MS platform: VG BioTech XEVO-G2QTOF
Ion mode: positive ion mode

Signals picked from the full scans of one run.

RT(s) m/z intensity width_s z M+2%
30 107.951 3.4e2 1 - -
30 159.968 3.1e2 2 - -
30 118.944 4.5e2 1 - -
31 113.965 4.5e2 1 - -
31 143.959 3.2e2 1 - -
31 117.935 3.7e2 2 - -
32 142.963 3.1e2 2 - -
32 159.966 3.3e2 3 - -
34 118.939 3.0e2 1 - -
35 182.984 4.2e2 4 1 -
36 145.930 3.4e2 1 - -
36 143.961 3.1e2 2 - -
37 159.969 3.1e2 2 - -
38 117.935 3.2e2 2 - -
38 163.940 4.2e2 4 - -
38 145.930 3.2e2 2 - -
38 118.942 5.1e2 1 - -
38 159.965 3.5e2 1 - -
39 182.985 5.0e2 4 - -
40 182.984 4.5e2 1 - -
40 159.964 3.4e2 0 - -
41 143.958 3.5e2 1 - -
41 113.964 3.5e2 3 - -
41 159.968 3.0e2 1 - -
42 94.043 4.5e2 1 - -
42 221.931 3.0e2 1 - -
43 255.941 4.2e2 1 1 -
43 412.916 4.1e2 1 - -
43 286.963 3.7e2 1 - -
43 106.003 3.6e2 1 - -
43 107.000 3.2e2 3 - -
43 221.929 2.9e2 3 - -
44 116.985 7.8e2 3 - -
44 82.537 6.3e2 3 - -
44 412.923 4.8e2 2 - -
44 286.954 5.1e2 1 - -
44 82.014 4.4e2 3 - -
44 525.902 4.2e2 1 - -
44 385.924 3.1e2 1 - -
44 299.891 3.1e2 2 - -
44 296.942 4.7e2 1 - -
44 157.015 4.4e2 2 - -
44 204.969 3.9e2 2 - -
44 639.884 7.7e2 2 - -
44 269.950 7.6e2 3 - -
44 68.982 7.4e2 3 - -
44 265.016 3.8e2 3 - -
44 642.882 4.9e2 2 - -
44 638.873 3.0e2 1 - -
44 526.896 2.9e2 2 - -
44 87.993 5.3e2 3 - -
44 641.880 4.9e2 2 - -
44 220.981 3.9e2 4 - -
44 73.531 5.0e2 2 - -
44 158.012 3.7e2 3 - -
44 288.958 3.5e2 1 - -
44 267.928 3.0e2 2 - -
44 242.913 2.9e2 1 - -
44 94.045 7.0e2 3 - -
44 524.905 3.6e2 2 - -
44 255.942 3.4e2 2 - -
44 66.019 3.0e2 3 - -
45 638.884 6.8e2 2 - -
45 115.989 6.7e2 3 - -
45 410.921 6.6e2 2 - -
45 385.929 6.2e2 1 - -
45 88.990 6.0e2 3 - -
45 639.876 5.5e2 1 - -
45 185.961 3.2e2 2 - -
45 228.970 3.0e2 2 - -
45 231.920 2.9e2 1 - -
45 296.943 4.3e2 1 - -
45 149.953 3.8e2 2 - -
45 412.914 3.8e2 1 - -
45 314.957 3.8e2 2 - -
45 524.895 3.7e2 1 - -
45 106.004 3.7e2 2 - -
45 498.914 2.9e2 1 - -
45 640.887 6.3e2 2 - -
45 411.922 3.9e2 2 - -
45 263.933 4.5e2 3 - -
45 219.983 3.5e2 1 - -
45 386.923 3.2e2 1 - -
45 286.952 4.4e2 1 - -
45 203.920 3.4e2 2 - -
45 255.938 2.9e2 2 - -
45 452.903 3.2e2 2 - -
45 410.930 6.6e2 1 - -
45 242.002 4.8e2 1 - -
45 286.957 4.1e2 1 - -
45 265.930 3.3e2 2 - -
45 151.950 3.0e2 3 - -
45 73.532 5.3e2 3 - -
45 639.890 3.1e2 1 - -
46 149.951 5.2e2 2 - -
46 286.964 3.0e2 2 - -
46 314.953 3.7e2 0 - -
46 638.885 4.9e2 1 - -
46 240.922 3.4e2 1 - -
46 272.945 3.4e2 1 - -
46 385.930 2.9e2 1 - -
46 382.931 6.1e2 1 - -
46 130.085 3.0e2 1 - -
47 350.884 7.9e2 1 - -
47 352.883 6.4e2 1 - -
47 518.809 7.3e2 1 1 82
47 238.897 3.8e2 0 - -
47 406.824 6.8e2 1 - -
47 324.861 5.6e2 1 - -
47 740.668 5.7e2 1 - -
47 656.713 8.0e2 1 - -
47 658.716 4.0e2 1 - -
47 658.704 3.9e2 1 - -
47 656.728 3.2e2 1 1 -
47 992.555 3.0e2 1 1 82
48 908.603 3.4e2 1 - -
48 572.753 7.0e2 1 1 -
48 742.678 3.8e2 1 - -
48 712.660 4.7e2 1 - -
48 878.601 3.4e2 1 - -
48 1046.477 3.9e2 1 1 -
48 963.537 6.8e2 1 - -
48 1132.438 5.2e2 1 - -
48 1298.403 3.9e2 1 - -
48 1046.512 6.6e2 1 - -
48 922.552 4.4e2 1 - -
48 1175.455 3.1e2 1 - -
48 1298.376 5.1e2 1 - -
49 963.521 5.7e2 1 - -
49 1218.405 5.2e2 1 - -
49 461.773 5.0e2 2 - -
49 1426.313 4.1e2 2 - -
49 920.562 4.5e2 0 - -
49 1301.359 4.2e2 1 - -
49 1342.340 3.2e2 1 - -
49 1090.488 8.0e2 2 - -
49 1133.463 7.3e2 2 1 -
49 462.779 6.7e2 1 - -
49 293.849 5.6e2 1 - -
49 1088.476 5.4e2 2 - -
49 714.640 2.9e2 1 - -
49 1215.419 7.3e2 1 - -
49 1302.395 6.0e2 2 - -
49 965.552 4.8e2 2 1 -
49 923.541 4.2e2 1 - -
49 1090.452 4.1e2 1 - -
49 1134.481 3.5e2 1 - -
49 1172.435 2.9e2 1 - -
49 1090.476 8.0e2 2 1 -
49 1299.379 6.5e2 1 - -
49 1258.397 6.2e2 2 1 74
49 1259.391 5.2e2 2 1 -
49 1214.395 4.6e2 1 - -
49 1173.419 4.6e2 1 - -
49 293.854 4.0e2 1 - -
49 1173.936 3.6e2 1 - -
49 1345.373 3.3e2 1 - -
49 1342.368 6.4e2 2 1 42
49 1386.317 4.7e2 2 - -
49 1382.355 4.6e2 1 1 -
49 1427.316 4.2e2 1 1 55
49 123.927 4.0e2 3 - -
49 1215.450 4.0e2 1 - -
49 1469.279 3.2e2 2 - -
49 1132.965 3.1e2 2 - -
49 1133.451 6.4e2 2 - -
49 1257.388 3.5e2 1 - -
49 1425.319 3.4e2 1 1 -
49 1466.303 2.9e2 1 - -
49 1214.428 8.0e2 2 - -
49 882.569 8.0e2 1 - -
49 884.544 5.3e2 2 - -
49 1004.526 4.7e2 2 - -
49 1382.337 3.8e2 1 - -
49 1471.291 3.6e2 1 - -
49 1219.389 3.3e2 1 - -
49 1258.373 3.1e2 1 - -
49 1175.433 7.5e2 1 1 -
49 1006.510 6.6e2 1 1 64
49 1174.450 6.2e2 1 - -
49 630.687 4.8e2 2 - -
49 1341.377 3.9e2 1 - -
50 712.637 7.2e2 1 - -
50 796.633 6.5e2 1 - -
50 879.574 6.3e2 2 - -
50 923.556 5.0e2 1 1 -
50 1049.016 3.6e2 1 - -
50 1219.433 3.0e2 1 - -
50 965.055 3.0e2 1 - -
50 1134.442 6.2e2 2 1 86
50 921.544 4.2e2 0 - -
50 1092.464 4.0e2 2 - -
50 1172.457 4.0e2 1 - -
50 798.615 3.6e2 1 - -
50 630.697 3.6e2 1 - -
50 1050.474 7.1e2 1 - -
50 716.611 5.2e2 1 - -
50 1470.321 3.9e2 0 - -
50 1009.502 3.2e2 1 - -
50 968.503 6.1e2 1 - -
